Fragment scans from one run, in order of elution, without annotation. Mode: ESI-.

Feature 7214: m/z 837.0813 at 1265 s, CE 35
543.795:100
727.827:100
400.707:96
423.082:95
115.954:94
147.843:85
84.118:81

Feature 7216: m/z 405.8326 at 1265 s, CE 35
391.611:100
61.488:95
318.368:89
66.907:88
326.723:86
102.585:84
91.377:73

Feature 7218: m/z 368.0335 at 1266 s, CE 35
341.730:100
114.189:90
62.863:89
97.565:82

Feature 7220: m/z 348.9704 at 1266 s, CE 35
173.186:100
73.015:94
71.961:91
166.980:80
65.991:78
73.039:78

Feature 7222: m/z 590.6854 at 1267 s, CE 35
376.626:100
310.598:70
124.676:70
99.534:68
377.277:67
53.135:64
59.253:64
63.699:61
60.367:55

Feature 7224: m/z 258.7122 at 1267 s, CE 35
135.284:100
230.075:87
126.255:86
111.181:78
165.575:76
169.235:76
109.929:75
63.199:74
77.874:73
54.158:71
50.792:67
53.199:59

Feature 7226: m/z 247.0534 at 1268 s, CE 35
70.076:100
51.750:93
131.649:85
182.437:81
198.309:76
79.858:75
65.363:73
56.564:69
50.878:63

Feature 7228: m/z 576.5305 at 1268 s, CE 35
268.129:100
136.594:90
178.429:78
186.438:78
63.968:76
168.761:72
59.184:70
77.068:69

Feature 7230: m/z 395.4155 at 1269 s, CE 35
379.803:100
375.885:95
369.745:88
118.687:87
57.472:84
110.271:82
65.169:82
98.641:78

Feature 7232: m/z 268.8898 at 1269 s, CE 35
104.816:100
175.278:99
90.754:96
241.403:95
82.299:93
162.155:90
54.432:80
55.584:77
53.426:71

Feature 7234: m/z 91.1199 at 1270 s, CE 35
70.723:100

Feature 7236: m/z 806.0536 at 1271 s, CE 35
153.867:100
555.477:100
547.813:93
151.037:85
132.885:83
258.072:82
104.024:78

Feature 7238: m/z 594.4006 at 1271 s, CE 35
521.313:100
493.233:93
126.046:92
221.043:90

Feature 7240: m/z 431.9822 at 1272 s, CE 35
259.332:100
291.006:99
103.666:92
166.484:92
361.152:91
113.795:83
62.695:81
55.461:76

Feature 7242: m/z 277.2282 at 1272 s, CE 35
151.159:100
188.799:95
165.912:87
118.035:84

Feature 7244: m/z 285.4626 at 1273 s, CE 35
103.542:100
125.401:88
83.419:83
204.151:82
78.707:79
55.761:74
50.042:67

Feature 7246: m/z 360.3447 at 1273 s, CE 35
306.552:100
109.310:91
277.811:91
55.147:89
191.307:89
116.865:87
128.682:85
162.509:82
64.284:78
79.187:77
56.773:71
54.455:68

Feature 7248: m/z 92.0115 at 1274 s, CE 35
63.002:100
72.643:98
54.908:94
66.830:91
53.774:82

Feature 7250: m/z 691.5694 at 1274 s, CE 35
323.609:100
88.885:87
100.088:82
96.017:81
64.187:76

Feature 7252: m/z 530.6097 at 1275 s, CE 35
247.758:100
142.141:90
184.662:87
133.912:79
55.671:70

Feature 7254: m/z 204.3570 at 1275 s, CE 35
101.131:100
107.642:83
85.280:77
56.878:74
77.305:68
50.141:64
51.920:64

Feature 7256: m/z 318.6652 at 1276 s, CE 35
151.086:100
75.738:90
87.935:79
234.668:72
81.390:70
50.540:59

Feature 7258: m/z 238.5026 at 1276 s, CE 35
102.235:100
155.567:94

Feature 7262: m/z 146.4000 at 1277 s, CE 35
135.594:100
91.305:91
67.169:88
60.511:86
53.671:84
56.800:78
77.778:76
67.475:73

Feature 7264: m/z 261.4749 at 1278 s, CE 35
155.730:100
218.482:94
92.843:92
172.163:90
138.988:88
143.252:82
212.450:80
72.466:79

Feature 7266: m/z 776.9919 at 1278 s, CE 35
207.994:100
432.157:100
73.091:93
158.158:89
144.155:88

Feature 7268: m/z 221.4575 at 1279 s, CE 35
190.488:100
72.786:86
55.358:80
69.443:79
51.951:73

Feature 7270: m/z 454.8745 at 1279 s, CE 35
360.937:100
431.157:99
60.082:72
66.052:70

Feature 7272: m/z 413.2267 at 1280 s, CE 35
103.225:100
132.345:98
129.168:97
67.566:93
112.398:91
129.359:90
128.617:88
134.881:88
56.514:81
69.999:80

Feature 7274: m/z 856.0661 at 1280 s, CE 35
285.837:100
74.965:96
225.139:94
391.021:93
66.922:88

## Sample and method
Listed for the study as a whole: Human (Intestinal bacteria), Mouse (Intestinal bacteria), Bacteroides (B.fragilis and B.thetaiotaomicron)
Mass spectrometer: Thermo Q-Exactive HF
This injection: time: 24 h; treatment: 13C-labelled inulin tracer; method: HILIC-HRMS; material: microbial cells
Title: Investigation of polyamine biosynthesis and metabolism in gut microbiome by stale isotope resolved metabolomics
